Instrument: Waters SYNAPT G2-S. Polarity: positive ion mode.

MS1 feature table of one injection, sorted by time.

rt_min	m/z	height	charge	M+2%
8.28	835.226	2.5e2	-	-
8.28	515.540	2.1e2	-	-
8.28	611.186	1.4e2	-	-
8.30	612.182	1.7e2	-	-
8.30	218.186	1.7e2	-	-
8.34	834.235	4.7e2	-	-
8.34	217.104	2.0e2	-	-
8.34	487.155	1.8e2	-	-
8.34	196.877	1.5e2	-	-
8.36	359.241	1.4e2	-	-
8.36	173.080	1.3e2	-	-
8.38	459.192	1.6e2	-	-
8.40	171.149	4.7e2	-	-
8.40	182.190	3.2e2	-	-
8.40	133.063	3.2e2	-	-
8.40	199.179	2.4e2	-	-
8.40	638.301	2.0e2	-	-
8.40	125.070	1.5e2	-	-
8.42	362.365	2.4e2	-	-
8.42	194.153	2.2e2	-	-
8.42	295.169	1.7e2	-	-
8.42	413.262	1.5e2	-	-
8.43	315.079	2.3e2	-	-
8.43	230.138	2.1e2	-	-
8.43	160.902	1.8e2	-	-
8.43	181.133	1.3e2	-	-
8.45	832.223	2.4e2	-	-
8.45	543.128	2.2e2	-	-
8.45	199.190	1.7e2	-	-
8.45	247.163	1.6e2	-	-
8.45	176.875	1.5e2	-	-
8.45	165.111	1.3e2	-	-
8.47	487.505	2.4e2	-	-
8.47	687.204	1.8e2	-	-
8.48	247.213	2.3e2	-	-
8.48	346.309	2.0e2	-	-
8.48	188.177	1.6e2	-	-
8.48	374.340	1.5e2	-	-
8.50	242.282	1.5e2	-	-
8.52	280.095	2.6e2	-	-
8.52	228.108	1.3e2	-	-
8.54	752.235	1.8e2	-	-
8.54	189.160	1.8e2	-	-
8.55	832.244	3.4e2	-	-
8.57	611.184	2.6e2	-	-
8.57	187.126	1.5e2	-	-
8.57	614.480	1.5e2	-	-
8.59	834.254	1.6e2	-	-
8.59	388.393	1.4e2	-	-
8.60	751.218	2.6e2	-	-
8.60	335.341	2.0e2	-	-
8.60	275.104	1.8e2	-	-
8.60	573.193	1.5e2	-	-
8.63	170.081	2.7e2	-	-
8.63	610.190	2.0e2	-	-
8.63	724.340	1.9e2	-	-
8.63	196.877	1.9e2	-	-
8.63	281.090	1.4e2	-	-
8.65	762.219	2.4e2	-	-
8.65	294.172	1.4e2	-	-
8.67	247.166	1.9e2	-	-
8.67	150.112	1.3e2	-	-
8.68	459.474	2.8e2	-	-
8.70	515.535	3.5e2	-	-
8.70	218.186	2.9e2	-	-
8.70	182.188	2.1e2	-	-
8.70	258.279	1.4e2	-	-
8.72	362.367	4.2e2	-	-
8.72	810.367	1.4e2	1	-
8.74	363.166	1.7e2	-	-
8.74	234.180	1.6e2	-	-
8.75	280.093	2.0e2	-	-
8.77	429.235	1.9e2	-	-
8.79	375.096	4.3e2	-	-
8.79	835.239	2.6e2	-	-
8.79	189.158	1.9e2	-	-
8.79	172.107	1.5e2	-	-
8.80	685.204	4.6e2	-	-
8.80	149.023	2.6e2	-	-
8.80	348.322	2.3e2	-	-
8.80	376.354	2.0e2	-	-
8.80	294.171	1.9e2	-	-
8.80	199.181	1.6e2	-	-
8.82	402.094	2.4e2	-	-
8.82	148.086	2.2e2	-	-
8.82	810.373	1.3e2	-	-
8.84	170.128	3.7e2	-	-
8.84	116.070	2.5e2	-	-
8.84	212.842	2.3e2	-	-
8.84	487.159	1.8e2	-	-
8.84	175.119	1.7e2	-	-
8.84	242.282	1.6e2	-	-
8.86	133.063	2.7e2	-	-
8.86	316.817	2.4e2	-	-
8.86	118.085	2.1e2	-	-
8.86	164.091	2.1e2	-	-
8.86	182.081	2.1e2	-	-
8.87	684.190	4.5e2	-	-
8.87	761.206	2.4e2	-	-
8.90	210.111	2.9e2	-	-
8.90	174.886	2.1e2	-	-
8.90	209.151	1.6e2	-	-
8.92	206.044	3.9e2	-	-
8.92	751.222	3.3e2	-	-
8.92	313.137	3.2e2	-	-
8.92	326.377	2.5e2	-	-
8.92	486.508	2.1e2	-	-
8.92	836.230	1.8e2	-	-
8.92	150.113	1.6e2	-	-
8.94	381.144	2.7e2	-	-
8.94	213.073	2.6e2	-	-
8.94	196.869	2.4e2	-	-
8.94	693.178	2.2e2	-	-
8.94	180.894	1.5e2	-	-
8.95	761.216	3.9e2	-	-
8.95	487.155	2.5e2	-	-
8.95	346.311	2.3e2	-	-
8.95	154.086	2.0e2	-	-
8.95	359.240	1.7e2	-	-
8.95	288.086	1.7e2	-	-
8.95	402.095	1.5e2	-	-
8.95	310.168	1.5e2	-	-
8.95	413.267	1.4e2	-	-
8.97	144.101	4.5e2	-	-
8.97	710.204	3.6e2	-	-
8.97	374.338	1.8e2	-	-
8.97	687.203	1.7e2	-	-
8.97	125.107	1.5e2	-	-
8.97	234.179	1.4e2	-	-
8.99	169.133	3.5e2	-	-
8.99	446.128	2.2e2	-	-
8.99	688.194	1.9e2	-	-
8.99	399.247	1.5e2	-	-
9.00	309.164	3.5e2	-	-
9.00	459.194	2.7e2	-	-
9.00	103.075	2.0e2	-	-
9.00	168.047	1.9e2	-	-
9.00	125.070	1.8e2	-	-
9.00	429.239	1.8e2	-	-
9.00	275.104	1.7e2	-	-
9.00	376.356	1.6e2	-	-
9.00	308.214	1.5e2	-	-
9.00	333.137	1.4e2	-	-
9.02	182.190	3.3e2	-	-
9.02	199.180	2.5e2	-	-
9.02	231.122	2.3e2	-	-
9.04	230.139	2.8e2	-	-
9.04	459.471	2.5e2	-	-
9.04	710.196	2.1e2	-	-
9.04	148.087	1.9e2	-	-
9.04	281.048	1.9e2	-	-
9.04	413.261	1.7e2	-	-
9.06	218.185	3.9e2	-	-
9.06	253.155	2.5e2	-	-
9.06	557.218	2.3e2	-	-
9.06	459.477	2.1e2	-	-
9.06	471.183	1.8e2	-	-
9.06	381.150	1.7e2	-	-
9.06	304.060	1.5e2	-	-
9.06	110.070	1.5e2	-	-
9.07	385.145	3.7e2	-	-
9.07	136.061	3.4e2	-	-
9.07	226.179	2.7e2	-	-
9.07	175.119	2.3e2	-	-
9.07	173.080	2.2e2	-	-
9.07	187.126	2.0e2	-	-
9.07	762.215	2.0e2	-	-
9.07	374.342	1.5e2	-	-
9.07	184.060	1.5e2	-	-
9.09	685.200	4.6e2	-	-
9.09	751.225	4.3e2	1	-
9.09	255.133	3.2e2	-	-
9.09	354.283	3.2e2	-	-
9.09	659.228	2.2e2	-	-
9.11	751.231	4.2e2	1	-
9.11	359.122	2.6e2	-	-
9.11	196.877	2.1e2	-	-
9.11	136.062	2.0e2	-	-
9.11	152.069	1.9e2	-	-
9.11	745.264	1.7e2	-	-
9.11	198.075	1.5e2	-	-
9.12	194.153	3.5e2	-	-
9.12	253.152	3.4e2	-	-
9.12	240.232	2.7e2	-	-
9.12	217.104	2.3e2	-	-
9.12	294.172	1.7e2	-	-
9.12	239.138	1.4e2	-	-
9.14	170.092	2.9e2	-	-
9.14	319.127	2.0e2	-	-
9.14	189.159	1.7e2	-	-
9.14	488.158	1.5e2	-	-
9.14	318.277	1.4e2	-	-
9.17	610.182	3.4e2	-	-
9.17	761.215	2.2e2	-	-
9.17	313.141	1.8e2	-	-
9.17	308.183	1.5e2	-	-
9.17	180.103	1.4e2	-	-
9.20	164.092	2.2e2	-	-
9.22	206.044	2.5e2	-	-
9.22	611.185	2.3e2	-	-
